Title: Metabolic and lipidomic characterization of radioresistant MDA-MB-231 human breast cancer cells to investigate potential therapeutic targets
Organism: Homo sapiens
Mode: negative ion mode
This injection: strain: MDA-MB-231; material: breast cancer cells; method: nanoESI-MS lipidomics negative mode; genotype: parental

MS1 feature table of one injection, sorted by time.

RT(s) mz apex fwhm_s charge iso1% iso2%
55 776.8 3.2e3 1 - - -
55 624.3 2.6e3 4 - - -
55 831.1 2.4e3 3 - - -
56 597.0 3.8e3 8 - - -
56 597.1 3.5e3 7 - - -
56 617.9 3.2e3 6 - - -
56 623.1 2.7e3 8 - - -
56 1013.0 2.4e3 5 - - -
56 596.1 5.3e3 3 - - -
56 836.6 5.1e3 4 - - -
56 761.7 4.7e3 4 - - -
56 835.2 3.7e3 1 - - -
56 508.6 3.6e3 2 - - -
56 721.5 3.0e3 7 - - -
56 859.5 2.8e3 12 - - -
56 757.3 2.6e3 8 - - -
56 1065.7 4.1e3 9 - - -
56 1038.4 3.7e3 2 - - -
56 578.6 3.4e3 2 - - -
56 1069.6 3.1e3 4 - - -
56 816.5 2.6e3 4 1 75 -
56 758.3 4.9e3 6 - - -
56 550.4 3.5e3 5 - - -
56 775.6 3.4e3 7 - - -
56 632.1 3.4e3 6 - - -
56 637.0 2.6e3 2 - - -
56 747.8 5.6e3 1 - - -
56 719.6 3.6e3 8 - - -
56 590.6 3.5e3 4 - - -
56 1067.7 3.2e3 4 - - -
56 591.0 2.9e3 1 - - -
56 1063.7 2.7e3 14 - - -
56 640.2 3.2e3 2 - - -
56 783.5 2.8e3 1 - - -
56 844.4 2.5e3 6 1 70 -
56 1069.7 2.4e3 2 - - -
56 594.9 4.6e3 2 - - -
56 588.6 4.5e3 6 - - -
56 590.0 4.4e3 12 - - -
56 568.7 3.1e3 3 - - -
56 911.6 3.0e3 3 - - -
56 507.1 2.5e3 7 - - -
56 578.1 4.7e3 6 - - -
56 774.6 3.6e3 8 - - -
56 812.5 3.4e3 3 1 63 -
56 1066.8 3.3e3 8 - - -
56 533.8 3.1e3 6 - - -
56 522.9 3.0e3 4 - - -
57 538.3 6.2e3 6 - - -
57 835.2 4.3e3 4 - - -
57 831.5 3.6e3 6 - - -
57 606.3 3.5e3 8 - - -
57 556.3 3.5e3 4 - - -
57 567.9 3.4e3 1 - - -
57 864.7 3.4e3 4 1 58 -
57 889.6 2.9e3 3 1 89 -
57 1012.5 2.5e3 5 - - -
57 533.6 2.5e3 2 - - -
57 509.0 6.3e3 4 - - -
57 591.1 4.0e3 7 - - -
57 611.6 5.1e3 8 - - -
57 538.7 4.1e3 1 - - -
57 748.3 3.5e3 2 - - -
57 599.3 2.5e3 16 - - -
57 859.8 2.5e3 1 - - -
57 857.4 2.4e3 1 - - -
57 889.7 4.5e3 1 - - -
57 557.5 4.2e3 6 - - -
57 836.5 4.0e3 2 - - -
57 751.5 2.6e3 1 - - -
57 619.1 2.6e3 9 - - -
57 618.4 2.6e3 4 - - -
57 805.4 3.7e3 4 - - -
57 597.3 3.5e3 9 - - -
57 592.9 2.9e3 3 - - -
57 1068.7 2.8e3 1 - - -
57 633.8 2.6e3 8 - - -
57 596.1 5.5e3 3 - - -
57 790.4 5.1e3 4 - - -
57 789.7 4.9e3 1 - - -
57 510.6 3.5e3 3 - - -
57 567.6 3.3e3 3 - - -
57 888.6 5.3e3 6 - - -
57 748.6 5.1e3 5 1 51 -
57 615.7 4.6e3 4 - - -
57 550.1 4.0e3 7 - - -
57 810.5 4.0e3 7 1 41 -
57 809.7 4.0e3 11 - - -
57 540.2 3.8e3 6 1 50 -
57 805.7 3.8e3 7 - - -
57 575.8 2.8e3 2 - - -
57 631.8 2.6e3 4 - - -
57 484.3 2.5e3 6 - - -
57 568.2 6.3e3 9 - - -
57 595.5 5.4e3 5 - - -
57 1039.8 3.2e3 17 - - -
57 804.5 2.9e3 5 - - -
57 600.0 2.6e3 5 - - -
57 631.7 2.5e3 2 - - -
58 576.1 3.8e3 6 - - -
